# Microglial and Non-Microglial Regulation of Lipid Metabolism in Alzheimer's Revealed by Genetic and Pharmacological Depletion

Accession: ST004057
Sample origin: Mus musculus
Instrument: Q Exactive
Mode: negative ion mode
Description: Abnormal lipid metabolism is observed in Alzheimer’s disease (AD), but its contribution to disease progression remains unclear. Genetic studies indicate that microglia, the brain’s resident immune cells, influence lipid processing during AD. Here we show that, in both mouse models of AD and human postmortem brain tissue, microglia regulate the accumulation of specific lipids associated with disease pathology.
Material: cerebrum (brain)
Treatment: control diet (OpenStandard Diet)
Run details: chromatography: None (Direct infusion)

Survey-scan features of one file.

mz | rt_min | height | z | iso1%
559.951 | 1.55 | 2.1e5 | 1 | 27
642.944 | 1.55 | 1.8e5 | - | -
987.839 | 1.55 | 1.7e5 | - | -
787.852 | 1.55 | 1.6e5 | - | -
609.948 | 1.55 | 1.6e5 | 1 | 35
853.844 | 1.55 | 1.4e5 | - | -
576.953 | 1.55 | 1.1e5 | - | -
692.941 | 1.55 | 1.1e5 | - | -
619.414 | 1.55 | 1.0e5 | 2 | 71
678.434 | 1.65 | 2.7e6 | 1 | 38
834.528 | 1.65 | 2.6e6 | 1 | 53
952.834 | 1.65 | 2.0e6 | 1 | 17
886.843 | 1.65 | 1.9e6 | 1 | 16
986.836 | 1.65 | 1.6e6 | 1 | 18
786.850 | 1.65 | 1.5e6 | 1 | 14
852.841 | 1.65 | 1.3e6 | 1 | 15
572.308 | 1.65 | 9.3e5 | 1 | 33
885.548 | 1.65 | 8.4e5 | 1 | 51
788.543 | 1.65 | 6.1e5 | 1 | 45
820.852 | 1.65 | 5.9e5 | 1 | 14
918.833 | 1.65 | 4.9e5 | 1 | 14
720.858 | 1.65 | 4.8e5 | 1 | 13
920.845 | 1.65 | 4.0e5 | 1 | 14
752.848 | 1.65 | 3.6e5 | 1 | 11
686.856 | 1.65 | 2.9e5 | 1 | 10
628.370 | 1.65 | 2.7e5 | 1 | 37
592.948 | 1.65 | 2.5e5 | - | -
559.952 | 1.65 | 2.3e5 | 1 | 32
786.528 | 1.65 | 2.3e5 | 1 | 43
778.513 | 1.65 | 2.3e5 | 1 | 42
602.318 | 1.65 | 2.2e5 | 1 | 34
693.469 | 1.65 | 2.2e5 | 1 | 41
810.528 | 1.65 | 2.0e5 | 1 | 46
686.475 | 1.65 | 2.0e5 | 1 | 42
726.371 | 1.65 | 2.0e5 | 1 | 41
857.516 | 1.65 | 2.0e5 | 1 | 48
642.945 | 1.65 | 1.9e5 | - | -
609.949 | 1.65 | 1.9e5 | 1 | 34
883.532 | 1.65 | 1.8e5 | 1 | 43
838.558 | 1.65 | 1.5e5 | 1 | 49
591.402 | 1.65 | 1.5e5 | 1 | 31
744.481 | 1.65 | 1.4e5 | 1 | 42
888.622 | 1.65 | 1.4e5 | 1 | 47
826.939 | 1.65 | 1.3e5 | 1 | 16
690.944 | 1.65 | 1.3e5 | 1 | 47
658.381 | 1.65 | 1.3e5 | 1 | 33
576.953 | 1.65 | 1.3e5 | - | -
590.950 | 1.65 | 1.2e5 | 1 | 53
675.941 | 1.65 | 1.2e5 | 1 | 46
708.437 | 1.65 | 1.2e5 | 1 | 47
625.943 | 1.65 | 1.1e5 | - | -
659.946 | 1.65 | 1.1e5 | - | -
624.952 | 1.65 | 1.1e5 | - | -
619.415 | 1.65 | 1.1e5 | 2 | 66
926.932 | 1.65 | 1.1e5 | 1 | 20
892.929 | 1.65 | 1.1e5 | 1 | 19
992.923 | 1.65 | 1.0e5 | 1 | 18
886.844 | 1.87 | 3.2e6 | 1 | 16
952.835 | 1.87 | 3.2e6 | 1 | 17
786.851 | 1.87 | 2.9e6 | 1 | 14
852.842 | 1.87 | 2.5e6 | 1 | 15
986.837 | 1.87 | 2.5e6 | 1 | 17
820.853 | 1.87 | 1.0e6 | 1 | 14
721.284 | 1.87 | 8.9e5 | 1 | 33
918.834 | 1.87 | 8.4e5 | 1 | 13
720.859 | 1.87 | 8.2e5 | 1 | 12
719.287 | 1.87 | 7.4e5 | 1 | 31
591.184 | 1.87 | 6.3e5 | 1 | 27
920.846 | 1.87 | 6.0e5 | 1 | 16
592.949 | 1.87 | 5.3e5 | - | -
589.187 | 1.87 | 4.8e5 | - | -
559.953 | 1.87 | 4.5e5 | - | -
642.946 | 1.87 | 3.7e5 | - | -
609.949 | 1.87 | 3.4e5 | - | -
675.941 | 1.87 | 2.7e5 | - | -
629.280 | 1.87 | 2.7e5 | - | -
692.942 | 1.87 | 2.6e5 | - | -
683.309 | 1.87 | 2.5e5 | 1 | 32
826.939 | 1.87 | 2.4e5 | 1 | 15
575.947 | 1.87 | 2.4e5 | - | -
671.309 | 1.87 | 2.3e5 | 1 | 29
813.287 | 1.87 | 2.2e5 | 1 | 35
659.946 | 1.87 | 2.0e5 | - | -
576.954 | 1.87 | 1.9e5 | - | -
760.947 | 1.87 | 1.8e5 | - | -
558.955 | 1.87 | 1.7e5 | - | -
725.938 | 1.87 | 1.7e5 | - | -
926.932 | 1.87 | 1.6e5 | - | -
726.945 | 1.87 | 1.6e5 | - | -
555.207 | 1.87 | 1.6e5 | - | -
809.320 | 1.87 | 1.5e5 | 1 | 39
892.930 | 1.87 | 1.5e5 | 1 | 18
742.939 | 1.87 | 1.5e5 | - | -
567.950 | 1.87 | 1.5e5 | - | -
591.951 | 1.87 | 1.4e5 | - | -
553.210 | 1.87 | 1.4e5 | - | -
811.290 | 1.87 | 1.4e5 | 1 | 36
690.944 | 1.87 | 1.4e5 | 1 | 70
683.187 | 1.87 | 1.3e5 | 1 | 27
992.923 | 1.87 | 1.3e5 | 1 | 18
984.826 | 1.87 | 1.3e5 | - | -
856.930 | 1.87 | 1.3e5 | - | -
695.262 | 1.87 | 1.3e5 | - | -
790.938 | 1.87 | 1.2e5 | - | -
573.160 | 1.87 | 1.2e5 | - | -
860.941 | 1.87 | 1.2e5 | 1 | 16
756.937 | 1.87 | 1.2e5 | - | -
792.936 | 1.87 | 1.2e5 | - | -
571.163 | 1.87 | 1.1e5 | - | -
641.948 | 1.87 | 1.1e5 | - | -
590.951 | 1.87 | 1.1e5 | - | -
617.947 | 1.87 | 1.0e5 | - | -
642.150 | 1.87 | 1.0e5 | - | -
585.379 | 1.87 | 3.6e5 | 1 | 40
603.389 | 1.87 | 2.5e5 | - | -
587.347 | 1.87 | 2.5e5 | - | -
717.447 | 1.87 | 2.2e5 | - | -
678.432 | 2.01 | 5.6e6 | 1 | 38
834.526 | 2.01 | 5.6e6 | 1 | 55
952.833 | 2.01 | 2.6e6 | 1 | 17
886.842 | 2.01 | 2.3e6 | 1 | 16
885.546 | 2.01 | 2.1e6 | 1 | 49
986.835 | 2.01 | 2.1e6 | 1 | 17
786.849 | 2.01 | 1.7e6 | 1 | 15
852.840 | 2.01 | 1.6e6 | 1 | 14
788.542 | 2.01 | 1.3e6 | 1 | 46
820.851 | 2.01 | 6.7e5 | 1 | 15
778.511 | 2.01 | 6.3e5 | 1 | 41
918.832 | 2.01 | 6.2e5 | - | -
920.844 | 2.01 | 5.3e5 | 1 | 18
693.468 | 2.01 | 5.1e5 | 1 | 40
857.515 | 2.01 | 5.0e5 | 1 | 46
786.526 | 2.01 | 4.9e5 | 1 | 47
720.857 | 2.01 | 4.9e5 | 1 | 15
883.531 | 2.01 | 4.8e5 | 1 | 44
810.526 | 2.01 | 4.7e5 | 1 | 53
888.620 | 2.01 | 4.0e5 | 1 | 52
628.369 | 2.01 | 3.8e5 | - | -
752.847 | 2.01 | 3.8e5 | - | -
726.369 | 2.01 | 3.6e5 | 1 | 36
744.479 | 2.01 | 3.5e5 | 1 | 43
686.474 | 2.01 | 3.4e5 | 1 | 41
838.557 | 2.01 | 3.3e5 | 1 | 55
708.435 | 2.01 | 3.1e5 | 1 | 50
591.401 | 2.01 | 3.0e5 | 1 | 29
559.951 | 2.01 | 2.9e5 | 1 | 34
848.541 | 2.01 | 2.6e5 | 1 | 49
642.943 | 2.01 | 2.6e5 | - | -
619.413 | 2.01 | 2.0e5 | 2 | 68
590.949 | 2.01 | 1.8e5 | 1 | 50
576.952 | 2.01 | 1.8e5 | - | -
926.930 | 2.01 | 1.8e5 | 1 | 25
992.921 | 2.01 | 1.7e5 | 1 | 22
832.511 | 2.01 | 1.7e5 | 1 | 52
892.928 | 2.01 | 1.7e5 | 1 | 15
760.510 | 2.01 | 1.7e5 | 1 | 46
756.380 | 2.01 | 1.6e5 | 1 | 38
578.273 | 2.01 | 1.6e5 | - | -
882.526 | 2.01 | 1.5e5 | - | -
747.515 | 2.01 | 1.5e5 | 1 | 45
824.542 | 2.01 | 1.5e5 | 1 | 53
624.952 | 2.01 | 1.5e5 | - | -
675.939 | 2.01 | 1.4e5 | - | -
673.479 | 2.01 | 1.4e5 | 1 | 42
660.952 | 2.01 | 1.3e5 | - | -
760.945 | 2.01 | 1.3e5 | 1 | 29
984.823 | 2.01 | 1.3e5 | 1 | 21
558.953 | 2.01 | 1.2e5 | - | -
832.547 | 2.01 | 1.2e5 | 1 | 45
973.781 | 2.01 | 1.2e5 | 1 | 70
881.515 | 2.01 | 1.1e5 | - | -
790.936 | 2.01 | 1.1e5 | - | -
641.946 | 2.01 | 1.0e5 | - | -
878.494 | 2.01 | 1.0e5 | 1 | 59
609.947 | 2.01 | 2.7e5 | 1 | 34
625.942 | 2.01 | 1.4e5 | - | -
792.934 | 2.01 | 1.2e5 | - | -
659.944 | 2.02 | 1.6e5 | - | -
725.935 | 2.02 | 1.4e5 | - | -
678.432 | 2.11 | 7.4e6 | 1 | 38
572.307 | 2.11 | 2.4e6 | 1 | 31
628.369 | 2.11 | 7.5e5 | 1 | 37
810.526 | 2.11 | 6.0e5 | 1 | 57
693.468 | 2.11 | 5.9e5 | - | -
883.531 | 2.11 | 5.8e5 | - | -
726.369 | 2.11 | 4.9e5 | 1 | 38
658.380 | 2.11 | 3.6e5 | 1 | 41
591.401 | 2.11 | 3.5e5 | - | -
760.511 | 2.11 | 2.7e5 | - | -
832.511 | 2.11 | 2.6e5 | - | -
687.477 | 2.11 | 2.5e5 | 1 | 21
756.380 | 2.11 | 2.4e5 | - | -
839.560 | 2.11 | 2.3e5 | - | -
603.321 | 2.11 | 2.0e5 | - | -
857.465 | 2.11 | 1.8e5 | 1 | 52
832.547 | 2.11 | 1.3e5 | - | -
790.549 | 2.11 | 1.3e5 | - | -
865.500 | 2.11 | 1.2e5 | 1 | 53
723.494 | 2.11 | 1.2e5 | - | -
748.473 | 2.11 | 1.2e5 | - | -
740.940 | 2.11 | 1.1e5 | - | -
827.455 | 2.11 | 1.1e5 | 1 | 63
774.542 | 2.11 | 1.0e5 | - | -
642.943 | 2.21 | 4.4e5 | - | -
659.944 | 2.21 | 2.8e5 | - | -
625.941 | 2.21 | 2.0e5 | - | -
709.438 | 2.21 | 1.3e5 | - | -
591.949 | 2.21 | 1.2e5 | - | -
578.273 | 2.21 | 1.2e5 | - | -
858.925 | 2.21 | 1.1e5 | - | -
834.526 | 2.37 | 7.5e6 | 1 | 54
885.547 | 2.37 | 2.7e6 | 1 | 47
788.542 | 2.37 | 1.7e6 | 1 | 45
778.512 | 2.37 | 7.4e5 | - | -
857.515 | 2.37 | 6.1e5 | - | -
786.526 | 2.37 | 5.9e5 | 1 | 54
888.621 | 2.37 | 5.1e5 | 1 | 57
838.557 | 2.37 | 4.8e5 | 1 | 56
848.541 | 2.37 | 3.1e5 | - | -
884.534 | 2.37 | 2.7e5 | - | -
694.472 | 2.37 | 2.4e5 | 1 | 21
619.414 | 2.37 | 2.3e5 | 2 | 82
673.479 | 2.37 | 2.0e5 | - | -
747.515 | 2.37 | 2.0e5 | - | -
824.542 | 2.37 | 1.9e5 | - | -
882.526 | 2.37 | 1.9e5 | - | -
745.483 | 2.37 | 1.8e5 | - | -
701.510 | 2.37 | 1.3e5 | 1 | 51
816.573 | 2.37 | 1.2e5 | - | -
723.494 | 2.37 | 1.2e5 | - | -
859.521 | 2.37 | 1.0e5 | - | -
558.953 | 2.38 | 1.8e5 | - | -
743.439 | 2.49 | 1.2e5 | - | -
779.515 | 2.49 | 3.0e5 | - | -
858.519 | 2.49 | 2.5e5 | - | -
832.511 | 2.49 | 1.9e5 | - | -
726.944 | 2.49 | 1.7e5 | - | -
567.948 | 2.49 | 1.4e5 | - | -
592.404 | 2.49 | 1.2e5 | - | -
572.306 | 2.61 | 2.0e6 | 1 | 30
628.369 | 2.61 | 6.7e5 | 1 | 34
602.317 | 2.61 | 5.0e5 | 1 | 38
857.465 | 2.61 | 1.6e5 | 1 | 55
827.455 | 2.61 | 1.2e5 | - | -
952.833 | 2.62 | 3.4e6 | 1 | 16
886.842 | 2.62 | 3.0e6 | 1 | 17
986.835 | 2.62 | 2.9e6 | 1 | 18
786.849 | 2.62 | 2.2e6 | 1 | 14
852.840 | 2.62 | 2.0e6 | 1 | 15
820.851 | 2.62 | 8.7e5 | 1 | 14
918.832 | 2.62 | 7.7e5 | 1 | 17
920.844 | 2.62 | 7.0e5 | 1 | 17
720.857 | 2.62 | 6.6e5 | - | -
752.847 | 2.62 | 5.4e5 | - | -
686.474 | 2.62 | 5.1e5 | 1 | 40
726.369 | 2.62 | 4.8e5 | - | -
592.947 | 2.62 | 4.5e5 | - | -
744.479 | 2.62 | 4.2e5 | - | -
686.855 | 2.62 | 4.1e5 | - | -
609.947 | 2.62 | 3.5e5 | 1 | 31
692.940 | 2.62 | 3.5e5 | 1 | 10
572.262 | 2.62 | 3.5e5 | 1 | 26
658.380 | 2.62 | 3.1e5 | 1 | 35
586.278 | 2.62 | 3.0e5 | 1 | 27
826.937 | 2.62 | 3.0e5 | - | -
675.939 | 2.62 | 2.9e5 | 1 | 51
742.937 | 2.62 | 2.9e5 | - | -
775.932 | 2.62 | 2.7e5 | 1 | 29
892.928 | 2.62 | 2.6e5 | - | -
725.935 | 2.62 | 2.5e5 | - | -
576.952 | 2.62 | 2.4e5 | - | -
792.934 | 2.62 | 2.4e5 | - | -
926.930 | 2.62 | 2.4e5 | - | -
992.921 | 2.62 | 2.3e5 | - | -
590.949 | 2.62 | 2.2e5 | - | -
760.511 | 2.62 | 2.2e5 | - | -
756.380 | 2.62 | 2.2e5 | - | -
690.943 | 2.62 | 2.1e5 | 1 | 57
575.945 | 2.62 | 2.0e5 | - | -
709.941 | 2.62 | 1.9e5 | - | -
825.929 | 2.62 | 1.8e5 | - | -
624.952 | 2.62 | 1.8e5 | - | -
626.949 | 2.62 | 1.8e5 | - | -
580.962 | 2.62 | 1.8e5 | - | -
842.930 | 2.62 | 1.7e5 | - | -
984.823 | 2.62 | 1.6e5 | - | -
760.945 | 2.62 | 1.6e5 | 1 | 16
875.926 | 2.62 | 1.6e5 | - | -
748.473 | 2.62 | 1.5e5 | - | -
608.951 | 2.62 | 1.5e5 | - | -
790.936 | 2.62 | 1.4e5 | - | -
574.955 | 2.62 | 1.4e5 | - | -
818.839 | 2.62 | 1.3e5 | - | -
641.946 | 2.62 | 1.3e5 | - | -
808.928 | 2.62 | 1.3e5 | - | -
600.293 | 2.62 | 1.2e5 | - | -
878.495 | 2.62 | 1.2e5 | - | -
617.945 | 2.62 | 1.1e5 | - | -
833.515 | 2.62 | 1.1e5 | - | -
856.928 | 2.62 | 1.1e5 | - | -
566.952 | 2.62 | 1.1e5 | - | -
746.510 | 2.62 | 1.1e5 | - | -
756.934 | 2.62 | 1.1e5 | - | -
740.940 | 2.62 | 1.0e5 | - | -
559.951 | 2.63 | 5.0e5 | 1 | 24
708.435 | 2.63 | 3.3e5 | - | -
565.437 | 2.63 | 1.9e5 | - | -
958.918 | 2.63 | 1.8e5 | - | -
593.448 | 2.63 | 1.3e5 | - | -
558.247 | 2.63 | 1.2e5 | - | -
790.535 | 2.64 | 2.1e5 | - | -
860.939 | 2.64 | 1.6e5 | - | -
610.448 | 2.64 | 1.0e5 | - | -
578.273 | 2.76 | 1.4e5 | - | -
678.433 | 2.86 | 6.1e6 | 1 | 38
834.526 | 2.86 | 6.1e6 | 1 | 52
852.840 | 2.86 | 2.5e6 | - | -
885.547 | 2.86 | 2.2e6 | 1 | 50
788.542 | 2.86 | 1.3e6 | 1 | 47
720.857 | 2.86 | 7.5e5 | - | -
752.847 | 2.86 | 6.4e5 | - | -
686.855 | 2.86 | 4.9e5 | 1 | 13
692.940 | 2.86 | 4.8e5 | - | -
857.515 | 2.86 | 4.8e5 | 1 | 60
708.435 | 2.86 | 3.8e5 | 1 | 52
744.480 | 2.86 | 3.7e5 | 1 | 42
926.931 | 2.86 | 3.2e5 | 1 | 23
690.943 | 2.86 | 2.6e5 | - | -
624.952 | 2.86 | 2.4e5 | - | -
984.824 | 2.86 | 2.1e5 | 1 | 19
839.561 | 2.86 | 2.0e5 | - | -
660.952 | 2.86 | 1.9e5 | - | -
760.511 | 2.86 | 1.9e5 | 1 | 51
832.511 | 2.86 | 1.9e5 | - | -
641.946 | 2.86 | 1.7e5 | - | -
821.854 | 2.86 | 1.7e5 | - | -
574.955 | 2.86 | 1.7e5 | - | -
882.526 | 2.86 | 1.7e5 | - | -
573.266 | 2.86 | 1.5e5 | - | -
740.940 | 2.86 | 1.4e5 | - | -
575.955 | 2.86 | 1.3e5 | - | -
956.921 | 2.86 | 1.0e5 | - | -
628.369 | 2.87 | 6.8e5 | - | -
786.526 | 2.87 | 5.6e5 | 1 | 44
756.380 | 2.87 | 2.4e5 | 1 | 43
790.936 | 2.87 | 2.0e5 | 1 | 63
560.959 | 2.87 | 1.3e5 | - | -
660.446 | 2.87 | 1.3e5 | - | -
878.495 | 2.87 | 1.2e5 | - | -
865.500 | 2.87 | 1.0e5 | - | -
811.530 | 2.88 | 2.6e5 | - | -
617.945 | 2.88 | 1.5e5 | - | -
581.422 | 2.89 | 1.4e5 | - | -
826.937 | 2.90 | 3.6e5 | - | -
558.953 | 2.90 | 2.6e5 | - | -
591.949 | 2.90 | 1.6e5 | - | -
680.955 | 2.90 | 1.3e5 | - | -
721.860 | 2.90 | 1.1e5 | - | -
676.441 | 2.90 | 1.0e5 | - | -
693.443 | 2.96 | 1.5e5 | - | -
587.281 | 2.96 | 1.3e5 | - | -
791.937 | 2.96 | 1.3e5 | - | -
887.845 | 3.01 | 6.2e5 | - | -
853.843 | 3.01 | 3.6e5 | - | -
580.962 | 3.01 | 2.3e5 | - | -
584.949 | 3.01 | 1.4e5 | - | -
594.961 | 3.01 | 1.2e5 | - | -
667.942 | 3.01 | 1.1e5 | - | -
630.958 | 3.01 | 1.0e5 | - | -
602.317 | 3.02 | 5.2e5 | - | -
810.526 | 3.02 | 5.2e5 | - | -
838.557 | 3.02 | 3.8e5 | - | -
676.946 | 3.02 | 1.9e5 | - | -
857.465 | 3.02 | 1.9e5 | - | -
558.247 | 3.02 | 1.6e5 | - | -
738.505 | 3.02 | 1.5e5 | - | -
610.448 | 3.02 | 1.4e5 | 2 | 87
791.539 | 3.02 | 1.3e5 | - | -
726.437 | 3.02 | 1.3e5 | - | -
586.278 | 3.04 | 4.8e5 | - | -
841.636 | 3.04 | 2.3e5 | 1 | 57
855.651 | 3.04 | 2.2e5 | 1 | 53
595.438 | 3.04 | 2.0e5 | 1 | 33
869.667 | 3.04 | 1.0e5 | - | -
766.536 | 3.04 | 2.1e5 | - | -
658.948 | 3.05 | 1.5e5 | - | -
820.851 | 3.07 | 1.2e6 | - | -
787.852 | 3.07 | 4.3e5 | - | -
640.946 | 3.07 | 1.9e5 | - | -
921.847 | 3.07 | 1.7e5 | - | -
837.534 | 3.07 | 1.7e5 | - | -
708.935 | 3.07 | 1.5e5 | - | -
952.833 | 3.08 | 4.3e6 | - | -
918.832 | 3.08 | 9.5e5 | - | -
686.474 | 3.08 | 7.6e5 | - | -
883.531 | 3.08 | 4.9e5 | - | -
572.262 | 3.08 | 4.9e5 | - | -
726.369 | 3.08 | 4.7e5 | - | -
659.945 | 3.08 | 4.0e5 | - | -
992.921 | 3.08 | 3.1e5 | - | -
